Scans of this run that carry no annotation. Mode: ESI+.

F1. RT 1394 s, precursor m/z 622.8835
    105.0674,"999"
    422.3190,"230"
    121.0666,"225"
    620.4302,"216"
    478.3120,"201"
    309.1843,"150"
    344.1344,"129"
    378.1782,"129"
    409.2722,"129"
    440.3026,"129"
    518.3506,"129"
    295.1599,"126"
    415.2626,"126"
    440.1508,"126"

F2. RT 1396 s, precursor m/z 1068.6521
    1068.6436,"999"
    105.0655,"241"
    133.0860,"59"
    147.0846,"35"
    1035.6793,"29"
    650.0335,"24"
    1010.6837,"23"
    338.1003,"22"
    301.8040,"21"
    467.2706,"21"
    373.2070,"20"
    1052.6022,"20"
    560.1332,"20"
    303.8965,"19"

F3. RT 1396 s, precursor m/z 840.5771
    840.5660,"999"
    824.5560,"536"
    97.0587,"316"
    691.4006,"293"
    345.7156,"257"
    712.3767,"257"
    95.0785,"247"
    87.0391,"243"
    789.5395,"243"
    385.2370,"225"
    109.0951,"220"
    548.2288,"220"
    668.0472,"211"
    452.0426,"197"

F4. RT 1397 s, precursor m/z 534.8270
    105.0698,"999"
    103.0468,"242"
    416.1832,"200"
    259.9145,"196"
    273.2635,"196"
    352.2965,"196"
    117.0572,"186"
    101.0585,"182"
    400.0230,"179"
    533.2760,"179"
    130.0376,"172"
    421.1573,"168"
    260.2007,"161"
    269.1541,"158"

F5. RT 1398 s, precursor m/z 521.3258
    105.0702,"999"
    288.0842,"236"
    106.0788,"115"
    103.0533,"113"
    430.2970,"107"
    270.0735,"91"
    373.2098,"70"
    489.2377,"62"
    431.2982,"60"
    117.0816,"59"
    404.1563,"55"
    311.1611,"52"
    374.2187,"52"
    519.3873,"52"

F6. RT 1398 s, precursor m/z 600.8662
    105.0690,"999"
    338.2665,"233"
    313.1790,"112"
    135.1033,"76"
    283.1696,"76"
    131.0822,"74"
    568.3758,"74"
    106.0653,"71"
    373.2268,"68"
    329.1857,"65"
    523.3557,"65"
    269.1499,"64"
    294.1644,"62"
    325.2405,"61"

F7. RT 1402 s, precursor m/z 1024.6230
    1024.6188,"999"
    105.0685,"265"
    133.0901,"55"
    147.0827,"48"
    1007.6040,"45"
    106.0761,"44"
    1008.6055,"32"
    327.1702,"22"
    339.1951,"19"
    373.2129,"19"
    316.1476,"17"
    570.3262,"16"
    459.2795,"16"
    129.0730,"15"

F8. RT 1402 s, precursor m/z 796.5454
    796.5434,"999"
    780.5029,"170"
    779.5142,"108"
    608.5736,"61"
    606.5479,"60"
    426.1933,"55"
    780.7051,"51"
    781.5123,"51"
    627.5201,"49"
    605.5350,"42"
    607.5397,"42"
    485.2769,"41"
    294.0526,"41"
    334.9084,"40"

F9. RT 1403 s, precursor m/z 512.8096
    105.0674,"999"
    333.1422,"241"
    106.0652,"207"
    465.2648,"148"
    173.1239,"140"
    399.2766,"138"
    357.1659,"127"
    493.4146,"119"
    340.2820,"117"
    270.0389,"111"
    318.0655,"109"
    278.1416,"106"
    324.1257,"106"
    398.2351,"106"

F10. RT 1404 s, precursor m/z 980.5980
    980.5945,"999"
    105.0702,"734"
    964.5834,"168"
    147.0810,"136"
    373.2328,"96"
    965.5768,"88"
    354.2128,"69"
    106.0746,"66"
    859.4700,"56"
    966.5589,"51"
    530.2983,"51"
    149.0865,"42"
    374.2119,"41"
    963.5555,"40"

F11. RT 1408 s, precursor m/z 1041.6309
    1041.6293,"999"
    360.1885,"176"
    488.2849,"170"
    475.2290,"147"
    323.2370,"120"
    341.2501,"119"
    524.3096,"105"
    470.2604,"86"
    411.2225,"84"
    328.1775,"79"
    429.2067,"79"
    454.2452,"71"
    1024.6024,"67"
    361.2313,"67"

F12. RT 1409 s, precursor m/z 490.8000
    105.0707,"999"
    489.2899,"482"
    279.2354,"422"
    117.0380,"297"
    445.2334,"280"
    314.0905,"268"
    473.1927,"268"
    309.2267,"262"
    306.0905,"256"
    335.1999,"256"
    306.1790,"250"
    436.2778,"250"
    91.0463,"244"
    425.3315,"244"

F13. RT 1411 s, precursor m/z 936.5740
    105.0702,"999"
    921.5493,"770"
    147.0726,"527"
    106.0655,"454"
    134.0946,"339"
    121.0562,"335"
    920.5729,"325"
    418.2346,"307"
    107.0730,"270"
    923.4919,"266"
    270.1532,"261"
    432.2466,"257"
    922.5455,"247"
    862.2475,"225"

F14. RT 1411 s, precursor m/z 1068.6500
    1068.6473,"999"
    105.0690,"382"
    373.2122,"58"
    133.0858,"47"
    1052.6339,"32"
    374.2130,"31"
    269.1604,"29"
    121.0618,"27"
    106.0711,"20"
    131.0738,"17"
    742.4795,"16"

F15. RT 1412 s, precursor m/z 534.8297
    105.0692,"999"
    106.0726,"97"
    373.2178,"97"
    104.0578,"59"
    293.1280,"53"
    446.1631,"51"
    270.1510,"50"
    264.1168,"49"
    279.1213,"45"
    311.3015,"44"
    107.0710,"42"

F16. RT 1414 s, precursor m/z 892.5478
    105.0696,"999"
    877.5352,"325"
    876.5253,"313"
    106.0775,"176"
    147.0820,"163"
    122.0594,"114"
    350.1632,"112"
    646.4462,"100"
    878.5226,"100"
    278.9332,"98"
    353.2034,"98"
    228.8205,"94"
    701.3799,"92"
    778.8433,"92"

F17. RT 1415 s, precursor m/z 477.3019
    105.0704,"999"
    475.2985,"108"
    381.0878,"102"
    348.2779,"97"
    342.2137,"93"
    421.1552,"93"
    451.1862,"93"
    274.1024,"91"
    330.2311,"91"
    390.2235,"91"
    119.0819,"87"
    137.0568,"87"
    314.1961,"85"
    267.9258,"83"

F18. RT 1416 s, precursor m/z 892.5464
    105.0708,"999"
    877.5230,"410"
    133.0870,"298"
    106.0685,"291"
    462.2570,"237"
    121.0657,"226"
    226.1395,"216"
    109.0954,"198"
    876.4896,"198"
    117.0886,"190"
    134.0851,"183"
    713.9362,"172"
    150.0921,"162"
    495.3974,"162"

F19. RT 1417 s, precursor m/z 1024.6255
    1024.6176,"999"
    105.0688,"540"
    133.0847,"84"
    373.2157,"54"
    106.0745,"44"
    1007.5837,"40"
    131.0793,"35"
    121.0640,"28"
    269.1546,"27"

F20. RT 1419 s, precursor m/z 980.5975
    105.0673,"999"
    980.5966,"831"
    106.0713,"146"
    964.5773,"128"
    133.0843,"111"
    965.5754,"81"
    121.0600,"73"
    373.2141,"48"
    374.2243,"46"
    269.1555,"43"
    963.5706,"41"

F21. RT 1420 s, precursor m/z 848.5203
    105.0690,"999"
    848.5109,"629"
    832.4896,"591"
    833.4860,"291"
    299.2538,"276"
    106.0726,"223"
    147.0839,"162"
    831.4846,"133"
    374.2125,"118"
    373.2110,"95"
    834.5041,"80"
    133.0909,"61"
    309.1765,"55"
    330.1964,"53"

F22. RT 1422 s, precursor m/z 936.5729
    105.0696,"999"
    106.0746,"232"
    920.5389,"232"
    936.5654,"109"
    374.2167,"96"
    921.5775,"93"
    133.0843,"90"
    147.0795,"75"
    594.3541,"75"
    818.8990,"66"
    373.2229,"61"
    521.1967,"55"
    270.0357,"52"
    786.2086,"52"

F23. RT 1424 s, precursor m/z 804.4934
    804.4856,"999"
    105.0702,"499"
    788.4669,"360"
    787.4599,"279"
    789.4828,"94"
    374.2150,"85"
    373.2151,"68"
    147.0804,"65"
    683.4025,"48"
    309.1875,"35"
    441.2883,"33"
    655.3807,"26"
    417.2466,"25"
    682.3975,"24"

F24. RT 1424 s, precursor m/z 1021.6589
    337.2125,"999"
    450.3013,"571"
    685.4580,"422"
    662.4438,"404"
    663.4456,"303"
    338.2170,"289"
    105.0698,"267"
    451.3019,"252"
    686.4510,"250"
    890.5659,"186"
    1021.6443,"152"
    328.1853,"118"
    664.4449,"112"
    422.3022,"107"

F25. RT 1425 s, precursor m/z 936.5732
    105.0679,"999"
    921.5455,"359"
    106.0728,"295"
    920.5640,"115"
    922.5330,"98"
    103.0530,"95"
    373.2139,"69"
    131.0832,"54"
    89.0510,"48"
    133.0817,"45"

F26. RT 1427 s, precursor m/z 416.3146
    120.0819,"999"
    365.2987,"511"
    103.0479,"496"
    416.3094,"448"
    98.0568,"417"
    277.2220,"409"
    400.2896,"401"
    334.1931,"385"
    314.1126,"370"
    333.1462,"362"
    345.2776,"354"
    379.3232,"354"
    135.0374,"338"
    165.1261,"338"

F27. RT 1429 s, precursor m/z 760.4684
    760.4631,"999"
    105.0683,"369"
    743.4362,"340"
    744.4418,"183"
    373.2149,"74"
    639.3826,"53"
    745.4418,"46"
    106.0712,"31"
    133.0860,"29"
    121.0609,"28"
    640.3760,"27"
    147.0822,"24"
    397.2444,"23"
    131.0827,"21"

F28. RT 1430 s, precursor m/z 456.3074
    456.3071,"999"
    105.0681,"495"
    269.1507,"58"
    373.2154,"42"
    454.4653,"26"
    106.0745,"24"
    313.1816,"22"

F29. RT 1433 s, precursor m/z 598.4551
    598.4517,"999"
    581.4417,"471"
    343.2128,"243"
    274.1508,"192"
    582.4253,"177"
    154.0898,"148"
    270.0505,"137"
    595.4261,"129"
    367.3338,"120"
    384.3133,"112"
    408.1911,"112"
    444.3276,"112"
    371.1326,"110"
    462.1227,"110"

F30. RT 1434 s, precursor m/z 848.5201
    105.0693,"999"
    832.4974,"469"
    848.5106,"421"
    106.0724,"348"
    833.4950,"191"
    831.4919,"105"
    133.0850,"99"
    834.4965,"72"
    728.4250,"68"
    121.0652,"55"
    299.2516,"49"
    373.2215,"48"
    374.2107,"47"

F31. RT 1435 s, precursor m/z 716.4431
    716.4371,"999"
    699.4102,"591"
    105.0688,"583"
    700.4125,"327"
    595.3499,"187"
    373.2153,"137"
    596.3479,"91"
    701.4108,"61"
    106.0692,"55"
    417.2423,"48"
    133.0839,"47"
    147.0804,"41"
    121.0650,"38"
    313.1810,"37"

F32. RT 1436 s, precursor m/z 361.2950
    105.0319,"999"
    127.0809,"205"
    343.2330,"186"
    229.0862,"177"
    282.0775,"177"
    342.1326,"177"
    343.0931,"177"
    106.0205,"167"
    327.1880,"167"
    359.2323,"167"
    345.1464,"163"
    116.0714,"158"
    200.9634,"139"
    122.0737,"135"

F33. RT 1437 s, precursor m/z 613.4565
    369.2746,"999"
    370.2772,"207"
    482.3602,"119"
    351.2619,"97"
    341.2796,"75"

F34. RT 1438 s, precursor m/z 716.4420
    716.4359,"999"
    699.4090,"588"
    105.0691,"500"
    700.4167,"297"
    595.3490,"216"
    373.2139,"129"
    701.4160,"94"
    596.3490,"82"
    106.0726,"52"
    147.0816,"46"
    133.0879,"45"
    103.0519,"43"
    309.1943,"42"
    657.4130,"40"

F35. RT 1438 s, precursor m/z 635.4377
    635.4368,"999"
    409.2661,"164"
    522.3488,"35"
    410.2657,"35"
    392.2402,"33"
    324.1568,"25"
    391.2512,"21"
    476.3445,"15"
    364.2483,"15"
    363.2689,"15"
    411.2684,"9"
    123.0550,"8"
    374.2371,"8"

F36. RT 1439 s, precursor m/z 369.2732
    367.2891,"999"
    338.2584,"833"
    277.9964,"772"
    336.1231,"742"
    96.0413,"696"
    367.1511,"681"
    158.9670,"590"
    351.1166,"590"
    324.3380,"514"
    352.3205,"514"
    123.1303,"484"
    274.1552,"484"
    351.1980,"484"
    96.9199,"469"

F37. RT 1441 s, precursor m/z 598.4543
    598.4505,"999"
    582.4243,"492"
    581.4216,"445"
    270.0303,"202"
    99.0807,"161"
    309.2462,"131"
    354.1580,"114"
    583.4099,"114"
    110.1072,"110"
    107.9600,"106"
    282.2808,"104"
    284.9981,"104"
    57.9169,"100"
    477.3248,"100"

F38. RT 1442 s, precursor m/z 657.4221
    657.4180,"999"
    459.2103,"117"
    278.1426,"79"
    289.1460,"48"
    270.0259,"43"
    105.0669,"42"
    373.2208,"37"
    344.1882,"36"
    369.2665,"36"
    418.2080,"33"
    478.4404,"30"
    269.7117,"29"
    400.1689,"27"
    485.4661,"27"

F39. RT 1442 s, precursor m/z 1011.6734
    327.2341,"999"
    652.4595,"892"
    685.4471,"840"
    440.3068,"709"
    1011.6736,"535"
    686.4596,"366"
    653.4610,"308"
    309.2137,"279"
    657.4051,"241"
    441.3091,"219"
    442.2833,"216"
    553.3961,"216"
    360.2230,"210"
    328.2163,"198"

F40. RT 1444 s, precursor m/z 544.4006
    292.0519,"999"
    542.4135,"509"
    295.9798,"373"
    523.3417,"318"
    460.1199,"285"
    270.0139,"252"
    291.2317,"247"
    431.2237,"247"
    542.1583,"247"
    309.1909,"238"
    337.1880,"233"
    385.3983,"233"
    427.1006,"233"
    324.2050,"229"

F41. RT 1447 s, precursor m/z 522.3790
    288.0809,"999"
    270.0728,"795"
    520.1776,"767"
    300.0806,"730"
    341.2752,"322"
    371.2505,"281"
    271.0789,"273"
    387.2303,"228"
    415.2458,"216"
    410.2830,"204"
    351.1963,"196"
    497.1622,"196"
    130.0730,"188"
    373.2082,"188"

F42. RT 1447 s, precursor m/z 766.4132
    766.4207,"999"
    763.4697,"288"
    764.4868,"218"
    105.0652,"158"
    746.4282,"129"
    657.4189,"127"
    579.5416,"112"
    651.4081,"112"
    635.4308,"81"
    580.5313,"70"
    463.2492,"68"
    106.0877,"62"
    520.3266,"61"
    423.3064,"59"

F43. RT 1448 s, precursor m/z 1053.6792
    369.2379,"999"
    1053.6780,"969"
    482.3217,"936"
    351.2280,"810"
    464.3108,"675"
    685.4449,"618"
    694.4754,"565"
    686.4512,"282"
    441.2752,"236"
    1035.6846,"235"
    483.3353,"210"
    370.2372,"207"
    695.4802,"195"
    352.2290,"174"

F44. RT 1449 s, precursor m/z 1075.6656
    1075.6591,"999"
    905.4741,"119"
    831.4902,"87"
    962.5604,"66"
    657.4225,"66"
    921.4689,"59"
    1073.6582,"52"
    835.4740,"40"
    963.5733,"37"
    832.4641,"36"
    635.4238,"34"
    906.4913,"33"
    661.3062,"30"
    535.3055,"27"

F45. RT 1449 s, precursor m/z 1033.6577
    1033.6519,"999"
    789.4902,"67"
    921.5650,"41"
    790.4789,"40"
    922.5747,"23"
    920.5768,"23"
    635.4244,"22"
    717.4832,"21"
    707.4379,"19"
    804.4811,"15"
    791.4835,"12"
    636.4611,"12"
    718.4759,"12"
    646.4477,"11"

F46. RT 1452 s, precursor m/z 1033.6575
    1033.6517,"999"
    789.4674,"102"
    920.5690,"72"
    790.4805,"41"
    921.5696,"40"
    717.4838,"22"
    707.4377,"17"
    922.5756,"15"
    877.4998,"11"
    791.4808,"9"
    807.4788,"9"
    646.4333,"9"
    1016.6265,"8"
    635.4289,"8"

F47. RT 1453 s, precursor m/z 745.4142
    523.2707,"999"
    505.2580,"892"
    745.4128,"644"
    546.2885,"576"
    506.2608,"250"
    524.2778,"243"
    547.2861,"202"
    463.2100,"102"
    525.2780,"62"
    420.1594,"62"
    507.2666,"45"
    464.2084,"43"
    419.1541,"42"
    448.1985,"40"

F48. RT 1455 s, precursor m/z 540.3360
    315.1794,"999"
    105.0696,"955"
    419.2431,"853"
    420.2441,"266"
    523.3053,"241"
    316.1867,"171"
    103.0508,"78"
    524.2986,"74"
    313.1771,"71"
    133.0893,"51"
    269.1554,"51"
    421.2314,"49"
    106.0665,"40"

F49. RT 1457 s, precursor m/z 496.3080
    105.0668,"999"
    271.1514,"817"
    375.2132,"278"
    106.0687,"140"
    272.1516,"111"
    376.2314,"92"
    104.0644,"60"
    98.9917,"51"
    133.1130,"50"
    107.9620,"47"
    119.9361,"42"
    375.8361,"42"

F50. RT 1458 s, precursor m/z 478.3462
    421.2363,"999"
    476.3322,"708"
    371.2231,"459"
    475.4713,"354"
    140.1251,"310"
    413.1029,"304"
    270.0384,"286"
    450.2517,"279"
    459.2750,"267"
    317.1691,"261"
    441.3640,"261"
    287.0729,"254"
    358.2397,"254"
    465.3703,"254"

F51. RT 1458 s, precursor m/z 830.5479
    830.5525,"999"
    813.5480,"696"
    815.5103,"565"
    475.2094,"358"
    440.1262,"351"
    397.9861,"338"
    550.1732,"317"
    620.8475,"310"
    291.2211,"303"
    421.2590,"303"
    603.3856,"296"
    584.7924,"289"
    300.2234,"282"
    450.2801,"276"

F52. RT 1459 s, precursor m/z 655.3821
    105.0663,"999"
    373.2095,"456"
    447.2693,"429"
    552.3223,"310"
    409.3434,"301"
    252.1526,"246"
    360.7248,"233"
    479.2745,"228"
    335.2901,"224"
    567.2507,"224"
    413.2715,"219"
    523.3029,"219"
    268.0655,"205"
    521.1629,"205"

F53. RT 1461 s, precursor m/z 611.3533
    105.0708,"999"
    369.2685,"542"
    403.2176,"429"
    507.2843,"384"
    609.3834,"347"
    291.2260,"330"
    351.2735,"312"
    465.3442,"230"
    121.0589,"206"
    339.1721,"206"
    595.4213,"199"
    327.2321,"185"
    103.0452,"182"
    357.9114,"179"

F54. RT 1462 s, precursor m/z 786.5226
    786.5254,"999"
    769.4985,"372"
    770.5042,"225"
    333.3188,"168"
    305.1484,"138"
    481.3110,"128"
    542.1875,"128"
    175.0942,"122"
    753.4477,"122"
    395.2197,"117"
    769.6605,"117"
    293.0578,"114"
    496.1815,"111"
    674.1843,"109"

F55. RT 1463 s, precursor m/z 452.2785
    105.0680,"999"
    331.1846,"148"
    357.2747,"91"
    329.1947,"59"
    332.1840,"54"
    122.0626,"51"
    378.2011,"51"
    158.9588,"49"
    417.3184,"49"
    119.0902,"47"
    296.2371,"43"
    434.1388,"43"

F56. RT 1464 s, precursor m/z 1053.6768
    1053.6823,"999"
    482.3224,"668"
    685.4575,"659"
    464.3162,"614"
    351.2286,"611"
    694.4759,"539"
    369.2399,"512"
    441.2630,"368"
    1037.6686,"250"
    1035.6637,"246"
    595.4128,"225"
    1036.6542,"225"
    465.3061,"219"
    686.4514,"205"

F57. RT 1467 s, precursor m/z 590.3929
    291.2302,"999"
    353.2182,"803"
    588.3488,"590"
    474.2740,"524"
    288.1879,"451"
    470.3927,"451"
    335.1635,"434"
    334.2112,"426"
    96.0905,"418"
    317.2501,"377"
    279.1516,"369"
    570.3305,"369"
    105.0683,"360"
    89.0578,"352"

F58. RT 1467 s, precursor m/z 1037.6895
    1037.6877,"999"
    466.3175,"229"
    337.2568,"152"
    686.4360,"144"
    335.2437,"127"
    1021.6143,"124"
    459.2856,"122"
    1020.6556,"120"
    353.2382,"119"
    431.2743,"112"
    470.3193,"105"
    357.2547,"100"
    633.3293,"100"
    327.2353,"98"

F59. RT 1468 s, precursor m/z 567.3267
    105.0691,"999"
    299.2583,"391"
    565.3331,"345"
    564.3427,"325"
    106.0680,"318"
    121.0633,"275"
    290.1786,"244"
    273.1323,"232"
    524.4543,"232"
    270.1369,"225"
    330.7310,"213"
    283.2458,"209"
    463.2707,"209"
    361.9966,"205"

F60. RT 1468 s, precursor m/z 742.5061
    725.4673,"999"
    482.3189,"663"
    551.4998,"472"
    496.3426,"418"
    726.4825,"350"
    323.2264,"269"
    552.5032,"224"
    133.0865,"201"
    498.1758,"201"
    420.7676,"197"
    99.0361,"194"
    740.4818,"194"
    480.7743,"187"
    498.3283,"184"

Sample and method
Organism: Bacillus
Acquired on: micrOTOF-Q II
Insecticidal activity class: C
Extract: ethyl acetate
Method: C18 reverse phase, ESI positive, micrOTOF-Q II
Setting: marine, Antarctica
Material: bacterial culture extract
Medium: A1 liquid medium
Data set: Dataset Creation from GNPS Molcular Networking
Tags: Marine, Bacteria
